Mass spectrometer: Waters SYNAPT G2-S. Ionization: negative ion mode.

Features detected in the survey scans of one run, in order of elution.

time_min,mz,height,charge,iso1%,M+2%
5.70,435.122,9.8e2,-,-,-
5.70,391.154,7.4e2,-,-,-
5.70,159.044,5.3e2,-,-,-
5.70,254.914,3.0e2,-,-,-
5.76,181.083,1.4e3,-,-,-
5.76,437.138,8.5e2,-,-,-
5.76,407.127,5.4e2,-,-,-
5.76,190.927,3.1e2,-,-,-
5.82,369.059,1.1e3,-,-,-
5.82,297.039,1.1e3,-,-,-
5.82,413.138,5.7e2,-,-,-
5.82,269.134,4.6e2,-,-,-
5.82,481.122,4.1e2,-,-,-
5.90,431.080,1.4e3,-,-,-
5.90,475.209,1.4e3,-,-,-
5.90,245.136,8.2e2,-,-,-
5.90,253.105,8.1e2,-,-,-
5.90,179.070,3.0e2,-,-,-
5.90,287.089,3.0e2,-,-,-
5.96,511.152,1.3e3,-,-,-
5.96,409.142,1.3e3,-,-,-
5.96,445.164,1.3e3,-,-,-
5.96,471.175,1.2e3,-,-,-
5.96,449.230,6.7e2,-,-,-
5.96,499.173,6.6e2,-,-,-
5.96,465.130,4.8e2,-,-,-
6.04,285.131,1.0e3,-,-,-
6.04,517.122,9.7e2,-,-,-
6.04,388.168,8.9e2,-,-,-
6.04,431.208,8.5e2,-,-,-
6.04,564.236,6.8e2,-,-,-
6.04,499.110,5.0e2,-,-,-
6.04,447.119,4.9e2,-,-,-
6.04,203.071,3.2e2,-,-,-
6.04,349.085,3.2e2,-,-,-
6.09,548.297,1.4e3,-,-,-
6.09,345.150,1.3e3,-,-,-
6.09,219.065,1.3e3,-,-,-
6.09,336.144,1.1e3,-,-,-
6.09,313.036,7.7e2,-,-,-
6.09,348.143,4.0e2,-,-,-
6.17,245.078,1.3e3,-,-,-
6.17,477.128,8.6e2,-,-,-
6.17,479.144,7.3e2,-,-,-
6.23,475.172,1.2e3,-,-,-
6.23,257.173,9.9e2,-,-,-
6.23,261.074,8.8e2,-,-,-
6.23,473.193,8.5e2,-,-,-
6.23,183.102,8.1e2,-,-,-
6.23,211.096,6.3e2,-,-,-
6.23,381.113,4.7e2,-,-,-
6.23,327.177,4.5e2,-,-,-
6.29,497.192,1.2e3,-,-,-
6.29,255.158,9.7e2,-,-,-
6.29,465.169,9.3e2,-,-,-
6.29,289.103,8.5e2,-,-,-
6.29,344.148,5.6e2,-,-,-
6.37,367.099,1.5e3,-,-,-
6.37,453.130,1.4e3,-,-,-
6.37,471.155,1.2e3,-,-,-
6.37,213.148,1.1e3,-,-,-
6.37,417.170,9.7e2,-,-,-
6.37,521.229,9.4e2,-,-,-
6.37,386.148,8.8e2,-,-,-
6.37,535.300,8.0e2,-,-,-
6.37,487.209,8.0e2,-,-,-
6.37,485.194,7.0e2,-,-,-
6.37,489.227,4.9e2,-,-,-
6.43,531.270,1.4e3,-,-,-
6.43,409.107,1.2e3,-,-,-
6.43,445.182,1.2e3,-,-,-
6.43,209.117,1.1e3,-,-,-
6.43,467.148,1.1e3,-,-,-
6.43,285.168,7.9e2,-,-,-
6.43,461.195,7.0e2,-,-,-
6.43,495.175,4.2e2,-,-,-
6.51,501.225,1.0e3,-,-,-
6.51,533.284,9.4e2,-,-,-
6.51,360.178,5.1e2,-,-,-
6.51,545.249,5.1e2,-,-,-
6.57,485.230,1.4e3,-,-,-
6.57,393.112,1.1e3,-,-,-
6.57,325.198,1.1e3,-,-,-
6.57,247.093,1.1e3,-,-,-
6.57,484.253,1.1e3,-,-,-
6.57,297.167,7.6e2,-,-,-
6.57,566.260,6.3e2,-,-,-
6.57,471.215,6.2e2,-,-,-
6.57,375.195,3.9e2,-,-,-
6.65,430.210,1.5e3,-,-,-
6.65,481.163,1.3e3,-,-,-
6.65,157.013,8.4e2,-,-,-
6.65,479.184,7.6e2,-,-,-
6.71,333.203,1.4e3,-,-,-
6.71,211.133,8.8e2,-,-,-
6.71,443.221,7.1e2,-,-,-
6.71,403.227,5.7e2,-,-,-
6.77,455.221,1.4e3,-,-,-
6.77,315.178,1.2e3,-,-,-
6.77,351.212,9.2e2,-,-,-
6.77,353.194,8.5e2,-,-,-
6.77,485.265,7.5e2,-,-,-
6.77,399.194,6.6e2,-,-,-
6.77,295.152,4.5e2,-,-,-
6.85,232.058,1.4e3,-,-,-
6.85,499.244,8.8e2,-,-,-
6.85,493.199,6.5e2,-,-,-
6.85,533.221,5.3e2,-,-,-
6.85,441.241,4.9e2,-,-,-
6.85,537.260,4.9e2,-,-,-
6.85,439.226,3.9e2,-,-,-
6.91,299.145,1.5e3,-,-,-
6.91,239.127,1.2e3,-,-,-
6.91,415.227,1.1e3,-,-,-
6.91,313.162,1.0e3,-,-,-
6.91,429.242,6.5e2,-,-,-
6.91,327.177,5.0e2,-,-,-
6.91,313.198,4.7e2,-,-,-
6.91,503.277,4.3e2,-,-,-
6.99,299.183,1.4e3,-,-,-
6.99,483.212,1.4e3,-,-,-
6.99,563.274,1.2e3,-,-,-
6.99,531.211,1.1e3,-,-,-
6.99,330.133,9.4e2,-,-,-
6.99,401.212,9.1e2,-,-,-
6.99,343.172,8.9e2,-,-,-
6.99,397.162,8.9e2,-,-,-
6.99,329.193,7.4e2,-,-,-
6.99,402.189,6.5e2,-,-,-
6.99,455.257,4.8e2,-,-,-
6.99,695.349,4.5e2,-,-,-
6.99,473.267,3.9e2,-,-,-
7.05,405.243,1.1e3,-,-,-
7.05,469.199,7.4e2,-,-,-
7.05,369.223,7.2e2,-,-,-
7.05,501.262,6.1e2,-,-,-
7.05,341.193,6.0e2,-,-,-
7.13,433.236,8.6e2,-,-,-
7.13,443.257,5.3e2,-,-,-
7.13,307.150,4.5e2,-,-,-
7.13,491.312,4.2e2,-,-,-
7.13,267.157,3.6e2,-,-,-
7.19,195.137,1.2e3,-,-,-
7.19,353.227,1.0e3,-,-,-
7.19,469.236,7.9e2,-,-,-
7.19,225.060,6.3e2,-,-,-
7.19,609.349,6.0e2,-,-,-
7.19,457.236,5.5e2,-,-,-
7.19,343.207,4.1e2,-,-,-
7.19,151.923,3.7e2,-,-,-
7.19,531.307,3.3e2,-,-,-
7.25,279.157,1.1e3,-,-,-
7.25,239.163,7.6e2,-,-,-
7.25,357.186,6.2e2,-,-,-
7.25,239.083,5.3e2,-,-,-
7.25,351.158,3.8e2,-,-,-
7.33,467.256,1.5e3,-,-,-
7.33,333.187,1.4e3,-,-,-
7.33,347.202,9.2e2,-,-,-
7.33,481.274,6.4e2,-,-,-
7.38,255.157,1.1e3,-,-,-
7.38,447.251,9.5e2,-,-,-
7.38,433.272,7.3e2,-,-,-
7.38,459.252,5.0e2,-,-,-
7.38,242.941,3.9e2,-,-,-
7.38,216.852,3.3e2,-,-,-
7.38,501.300,2.7e2,-,-,-
7.38,527.274,2.7e2,-,-,-
7.38,112.051,2.4e2,-,-,-
7.46,285.203,1.5e3,-,-,-
7.46,491.220,1.1e3,-,-,-
7.46,471.251,1.1e3,-,-,-
7.46,269.173,8.7e2,-,-,-
7.46,489.203,8.1e2,-,-,-
7.46,383.201,6.4e2,-,-,-
7.46,457.273,5.3e2,-,-,-
7.46,445.274,4.1e2,-,-,-
7.46,329.227,2.1e2,-,-,-
7.52,463.186,1.0e3,-,-,-
7.52,479.256,7.5e2,-,-,-
7.52,209.153,6.2e2,-,-,-
7.52,371.200,5.5e2,-,-,-
7.52,351.179,4.8e2,-,-,-
7.52,385.181,2.2e2,-,-,-
7.60,381.222,7.7e2,-,-,-
7.60,361.218,7.6e2,-,-,-
7.60,225.065,3.9e2,-,-,-
7.66,373.181,1.2e3,-,-,-
7.66,473.266,1.1e3,-,-,-
7.66,397.179,8.3e2,-,-,-
7.66,289.615,6.3e2,-,-,-
7.66,469.272,5.8e2,-,-,-
7.66,425.248,5.5e2,-,-,-
7.66,393.188,4.7e2,-,-,-
7.66,353.195,3.0e2,-,-,-
7.66,361.158,2.9e2,-,-,-
7.66,459.289,2.4e2,-,-,-
7.72,319.188,1.0e3,-,-,-
7.72,279.612,8.9e2,-,-,-
7.72,257.173,6.2e2,-,-,-
7.72,471.289,2.5e2,-,-,-
7.79,279.610,1.3e3,-,-,-
7.79,309.169,6.1e2,-,-,-
7.79,395.240,5.9e2,-,-,-
7.79,442.250,5.6e2,-,-,-
7.79,599.308,2.2e2,-,-,-
7.79,238.929,2.1e2,-,-,-
7.79,192.910,1.6e2,-,-,-
7.85,600.217,4.5e2,-,-,-
7.85,183.011,4.4e2,-,-,-
7.85,461.154,3.1e2,-,-,-
7.85,187.096,2.2e2,-,-,-
7.85,290.115,2.2e2,-,-,-
7.85,191.019,1.9e2,-,-,-
7.93,441.245,1.0e3,-,-,-
7.93,187.941,3.5e2,-,-,-
7.93,199.133,1.9e2,-,-,-
7.93,473.303,1.8e2,-,-,-
7.99,313.234,6.2e2,-,-,-
7.99,102.949,4.5e2,-,-,-
7.99,394.171,3.7e2,-,-,-
7.99,177.902,2.5e2,-,-,-
8.07,118.932,2.5e2,-,-,-
8.07,148.919,1.7e2,-,-,-
8.12,231.930,3.2e2,-,-,-
8.12,256.844,2.8e2,-,-,-
8.12,426.824,1.5e2,-,-,-
8.18,437.213,1.7e2,-,-,-
8.26,307.188,1.1e3,-,-,-
8.26,311.218,3.7e2,-,-,-
8.26,330.895,2.9e2,-,-,-
8.32,315.250,6.5e2,-,-,-
8.32,343.245,5.8e2,-,-,-
8.32,295.134,4.2e2,-,-,-
8.32,489.267,3.8e2,-,-,-
8.32,468.890,2.7e2,-,-,-
8.32,411.233,2.6e2,-,-,-
8.32,245.067,2.5e2,-,-,-
8.32,177.905,1.8e2,-,-,-
8.40,176.894,3.0e2,-,-,-
8.40,166.909,2.7e2,-,-,-
8.53,473.274,4.1e2,-,-,-
8.53,279.161,3.5e2,-,-,-
8.53,227.163,3.1e2,-,-,-
8.59,251.130,7.5e2,-,-,-
8.59,295.225,3.6e2,-,-,-
8.59,349.201,2.9e2,-,-,-
8.65,310.173,2.2e2,-,-,-
8.65,354.824,1.9e2,-,-,-
8.73,313.235,4.6e2,-,-,-
8.73,102.933,3.1e2,-,-,-
8.73,283.135,2.7e2,-,-,-
8.78,343.243,1.4e3,-,-,-
8.78,297.240,1.3e3,-,-,-
8.78,194.923,2.2e2,-,-,-
8.78,196.903,1.7e2,-,-,-
8.86,309.171,5.5e2,-,-,-
8.86,150.915,5.0e2,-,-,-
8.86,192.927,4.7e2,-,-,-
8.86,241.178,3.5e2,-,-,-
8.86,365.228,2.7e2,-,-,-
8.92,196.919,2.6e2,-,-,-
9.00,328.899,6.9e2,-,-,-
9.00,240.909,2.9e2,-,-,-
9.00,128.035,1.3e2,-,-,-
9.06,398.882,3.6e2,-,-,-
9.06,174.865,2.3e2,-,-,-
9.06,312.169,2.3e2,-,-,-
9.11,353.195,3.9e2,-,-,-
9.11,255.195,3.8e2,-,-,-
9.11,464.872,2.5e2,-,-,-
9.11,157.931,1.9e2,-,-,-
9.19,407.181,1.2e3,-,-,-
9.19,321.206,4.9e2,-,-,-
9.25,183.011,3.2e2,-,-,-
9.25,260.914,3.1e2,-,-,-
9.25,421.220,2.5e2,-,-,-
9.25,530.856,2.1e2,-,-,-
9.33,311.198,1.1e3,-,-,-
9.33,269.209,9.0e2,-,-,-
9.33,396.885,5.5e2,-,-,-
9.33,250.838,3.0e2,-,-,-
9.39,258.914,7.7e2,-,-,-
9.39,177.902,5.4e2,-,-,-
9.39,309.149,3.1e2,-,-,-
9.39,700.771,2.3e2,-,-,-
9.39,381.224,2.2e2,-,-,-
9.39,756.728,1.5e2,-,-,-
9.47,394.884,1.3e3,-,-,-
9.47,588.886,1.2e3,-,-,-
9.47,326.899,1.1e3,-,-,-
9.47,190.927,9.2e2,-,-,-
9.47,146.938,6.9e2,-,-,-
9.47,150.915,5.2e2,-,-,-
9.47,294.827,5.1e2,-,-,-
9.47,154.947,4.4e2,-,-,-
9.47,832.653,3.0e2,-,-,-
9.47,484.784,3.0e2,-,-,-
9.47,800.700,2.8e2,-,-,-
9.47,479.108,2.7e2,-,-,-
9.47,408.185,2.3e2,-,-,-
9.47,171.947,2.2e2,-,-,-
9.47,768.759,2.2e2,-,-,-
9.47,184.875,1.9e2,-,-,-
9.47,181.071,1.8e2,-,-,-
9.47,180.899,1.8e2,-,-,-
9.47,748.687,1.7e2,-,-,-
9.53,216.852,1.1e3,-,-,-
9.53,410.854,9.4e2,-,-,-
9.53,114.934,9.0e2,-,-,-
9.53,377.268,8.0e2,1,35,-
9.53,256.843,7.4e2,-,-,-
9.53,290.856,6.5e2,-,-,-
9.53,698.769,6.5e2,-,-,-
9.53,834.740,5.6e2,-,-,-
9.53,568.820,5.5e2,-,-,-
9.53,199.850,5.3e2,-,-,-
9.53,100.925,5.1e2,-,-,-
9.53,546.826,5.0e2,-,-,-
9.53,195.905,4.9e2,-,-,-
9.53,433.184,4.2e2,-,-,-
9.53,272.881,3.9e2,-,-,-
9.53,814.751,3.7e2,-,-,-
9.53,146.923,3.5e2,-,-,-
9.53,682.797,3.5e2,-,-,-
9.53,790.745,3.1e2,-,-,-
9.53,646.842,3.0e2,-,-,-
9.53,191.055,2.7e2,-,-,-
9.53,316.870,2.3e2,-,-,-
9.53,384.855,1.9e2,-,-,-
9.53,816.663,1.8e2,-,-,-
9.59,118.927,8.5e2,-,-,-
9.59,478.840,6.5e2,-,-,-
9.59,166.982,3.9e2,-,-,-
9.59,239.834,3.8e2,-,-,-
9.59,300.808,3.6e2,-,-,-
9.59,176.894,3.0e2,-,-,-
9.59,217.853,3.0e2,-,-,-
9.59,750.775,2.4e2,-,-,-
9.59,112.051,2.0e2,-,-,-
9.67,206.896,1.3e3,-,-,-
9.67,808.816,5.6e2,-,-,-
9.67,458.858,5.1e2,-,-,-
9.67,766.754,4.8e2,-,-,-
9.67,662.814,4.4e2,-,-,-
9.67,271.061,4.0e2,-,-,-
9.67,184.915,3.8e2,-,-,-
9.67,750.786,3.5e2,-,-,-
9.67,798.711,3.4e2,-,-,-
9.67,788.665,2.8e2,-,-,-
9.72,102.957,1.5e3,-,-,-
9.72,620.831,1.3e3,-,-,-
9.72,426.826,8.6e2,-,-,-
9.72,306.820,8.6e2,3,53,-
9.72,594.828,6.4e2,-,-,-
9.72,646.755,5.2e2,-,-,-
9.72,510.872,5.2e2,-,-,-
9.72,656.871,5.1e2,-,-,-
9.72,578.772,4.8e2,-,-,-
9.72,510.785,4.8e2,-,-,-
9.72,264.854,4.7e2,-,-,-
9.72,374.804,3.8e2,-,-,-
9.72,327.125,3.6e2,-,-,-
9.72,724.858,3.5e2,-,-,-
9.72,332.841,3.4e2,-,-,-
9.72,142.996,3.4e2,-,-,-
9.72,187.096,3.4e2,-,-,-
9.72,154.946,3.2e2,-,-,-
9.72,552.771,2.8e2,-,-,-
9.72,284.838,2.6e2,-,-,-
9.72,606.860,2.1e2,-,-,-
9.72,820.707,1.9e2,-,-,-
9.72,664.811,1.9e2,-,-,-
9.80,431.186,1.5e3,1,31,-
9.80,205.936,1.1e3,-,-,-
9.80,222.839,8.9e2,1,25,-
9.80,824.785,7.8e2,-,-,-
9.80,442.886,6.3e2,-,-,-
9.80,714.742,5.5e2,-,-,-
9.80,652.768,5.3e2,-,-,-
9.80,730.715,5.0e2,-,-,-
9.80,614.810,4.6e2,-,-,-
9.80,630.785,4.4e2,-,-,-
9.80,730.803,4.1e2,-,-,-
9.80,626.773,3.5e2,-,-,-
9.80,238.813,3.4e2,-,-,-
9.80,772.699,3.4e2,-,-,-
9.80,416.798,3.0e2,-,-,-
9.80,400.827,2.3e2,-,-,-
9.80,689.822,2.3e2,-,-,-
9.80,416.862,2.3e2,-,-,-
9.80,836.744,2.1e2,-,-,-
9.80,384.765,1.9e2,-,-,-
9.86,494.812,6.5e2,-,-,-
9.86,562.799,5.6e2,-,-,-
9.86,442.800,5.1e2,-,-,-
9.86,201.858,4.9e2,-,-,-
9.86,402.903,3.3e2,-,-,-
9.86,662.732,3.2e2,-,-,-
9.86,538.874,3.2e2,-,-,-
